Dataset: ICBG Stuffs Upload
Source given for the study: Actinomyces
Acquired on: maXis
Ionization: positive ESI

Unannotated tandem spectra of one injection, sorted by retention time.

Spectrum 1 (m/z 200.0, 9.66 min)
'116.9','74' '121.0','38' '121.9','34' '122.9','40' '139.0','60' '141.0','39' '157.0','100' '159.0','72' '175.0','44' '177.0','84'

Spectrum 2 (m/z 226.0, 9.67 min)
'105.0','26' '105.3','29' '139.0','100' '159.0','33' '167.0','32' '175.0','32' '178.9','25' '185.9','45' '190.5','29' '195.0','25'

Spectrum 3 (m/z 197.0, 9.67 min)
'54.2','35' '57.6','32' '74.1','33' '107.0','34' '117.0','32' '121.0','74' '139.0','77' '157.0','100' '175.0','75' '182.5','38'

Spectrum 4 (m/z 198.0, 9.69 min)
'51.4','34' '64.7','41' '109.5','39' '117.9','36' '139.0','58' '141.0','45' '157.0','100' '157.0','45' '175.0','53' '177.0','36'

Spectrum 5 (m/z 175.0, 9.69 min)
'114.0','46' '120.9','59' '121.0','100' '125.5','57' '134.5','65' '138.9','72' '139.0','59' '141.0','49' '156.5','57' '175.0','51'

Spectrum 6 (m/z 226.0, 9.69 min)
'100.9','69' '102.8','61' '121.0','58' '139.0','81' '145.9','59' '157.0','53' '167.0','87' '175.0','55' '179.0','59' '185.0','100'

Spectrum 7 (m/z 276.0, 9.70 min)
'134.9','27' '165.9','30' '167.9','39' '183.9','35' '198.9','100' '203.9','25' '216.9','62' '235.0','46' '235.9','22' '253.0','24'

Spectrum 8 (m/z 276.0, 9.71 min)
'165.9','64' '180.9','50' '183.9','44' '198.9','100' '212.9','51' '216.9','66' '235.0','73' '235.9','49' '236.9','63' '253.0','39'

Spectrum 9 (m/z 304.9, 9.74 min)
'135.9','18' '206.9','16' '209.5','14' '209.9','22' '227.9','21' '237.9','23' '245.9','34' '259.4','14' '263.9','100' '275.4','19'

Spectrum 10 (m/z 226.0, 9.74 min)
'98.0','56' '103.9','38' '157.0','62' '159.0','38' '159.5','40' '165.0','40' '175.0','100' '178.9','39' '185.0','65' '200.9','44'

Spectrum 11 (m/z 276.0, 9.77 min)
'167.9','32' '180.9','29' '183.9','40' '185.9','32' '198.9','66' '201.9','28' '216.9','42' '234.9','100' '236.0','42' '237.0','47'

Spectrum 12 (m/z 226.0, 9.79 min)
'118.9','30' '123.0','35' '129.0','31' '139.0','57' '167.0','100' '168.9','35' '169.9','33' '196.9','32' '197.4','31' '201.9','28'

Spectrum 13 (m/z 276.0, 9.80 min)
'132.9','27' '165.9','27' '168.9','32' '180.9','21' '198.9','36' '200.9','19' '213.9','19' '216.9','50' '235.0','100' '235.9','22'

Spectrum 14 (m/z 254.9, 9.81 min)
'115.5','23' '165.9','32' '180.9','37' '183.9','26' '187.5','23' '198.9','100' '216.9','23' '235.0','73' '236.9','28' '253.0','26'

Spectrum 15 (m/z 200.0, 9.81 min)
'121.0','100' '123.0','26' '139.0','39' '139.9','30' '141.0','29' '157.0','36' '159.0','70' '175.0','84' '177.0','36' '178.0','37'

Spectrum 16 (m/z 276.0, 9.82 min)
'134.9','25' '160.9','22' '183.9','27' '198.9','43' '200.9','29' '202.4','22' '216.9','85' '217.9','27' '235.0','100' '236.0','34'

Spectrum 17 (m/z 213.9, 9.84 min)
'119.4','47' '134.0','44' '135.0','42' '139.0','48' '150.9','40' '152.0','37' '155.0','100' '157.0','35' '193.9','42' '198.0','38'

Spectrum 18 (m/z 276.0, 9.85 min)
'132.9','25' '178.9','24' '180.9','24' '183.9','37' '185.9','32' '198.9','46' '199.9','26' '208.9','35' '216.9','40' '234.9','100'

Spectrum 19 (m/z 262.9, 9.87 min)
'144.0','58' '145.0','52' '160.9','48' '168.3','48' '198.9','100' '201.9','54' '203.9','51' '236.0','64' '244.9','56' '253.9','49'

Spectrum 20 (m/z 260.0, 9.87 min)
'106.5','54' '120.8','61' '134.5','51' '182.9','90' '198.9','55' '200.9','64' '208.4','82' '216.9','56' '234.9','100' '253.0','65'

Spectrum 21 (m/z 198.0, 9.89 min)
'121.0','59' '123.0','38' '129.0','27' '139.0','82' '141.0','86' '154.0','24' '157.0','100' '159.0','36' '175.0','71' '177.0','27'

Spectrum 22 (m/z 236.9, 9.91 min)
'67.2','82' '150.9','57' '157.0','88' '165.9','54' '168.9','59' '200.9','60' '214.1','58' '214.4','56' '231.9','60' '235.0','100'

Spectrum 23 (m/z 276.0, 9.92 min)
'167.9','47' '168.9','31' '183.9','31' '185.9','35' '198.9','100' '216.9','64' '217.0','44' '217.9','31' '218.9','32' '235.0','83'

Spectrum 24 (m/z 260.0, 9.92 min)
'166.9','30' '187.4','29' '199.9','28' '200.4','28' '200.9','53' '215.9','29' '216.9','42' '218.9','31' '234.9','36' '236.9','100'

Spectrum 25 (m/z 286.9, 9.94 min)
'168.9','40' '175.9','54' '210.9','42' '211.9','62' '216.9','64' '228.9','46' '235.0','100' '245.9','42' '263.9','81' '263.9','41'

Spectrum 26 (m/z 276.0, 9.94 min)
'132.9','28' '164.9','23' '167.9','36' '180.9','35' '195.9','24' '198.9','60' '200.9','24' '216.9','35' '217.9','31' '235.0','100'

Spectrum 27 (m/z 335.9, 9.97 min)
'175.9','53' '185.4','55' '207.4','58' '220.4','53' '258.9','81' '263.9','56' '266.9','53' '276.9','100' '298.9','57' '324.7','53'

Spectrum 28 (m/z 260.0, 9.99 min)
'109.3','41' '146.8','37' '198.9','39' '217.4','42' '221.9','37' '222.9','39' '226.9','41' '234.9','100' '236.9','57' '254.0','48'

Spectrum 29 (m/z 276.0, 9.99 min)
'53.1','16' '131.9','17' '165.9','32' '167.9','19' '180.9','32' '198.9','66' '204.9','16' '216.9','47' '235.0','100' '238.9','16'

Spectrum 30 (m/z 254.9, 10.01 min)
'164.9','33' '167.9','62' '183.9','43' '198.9','79' '201.9','41' '216.9','61' '230.9','39' '234.9','100' '236.0','33' '237.0','38'

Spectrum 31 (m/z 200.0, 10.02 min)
'64.0','40' '107.0','54' '121.0','57' '140.9','42' '141.0','95' '157.0','65' '158.0','40' '159.0','54' '171.0','44' '175.0','100'
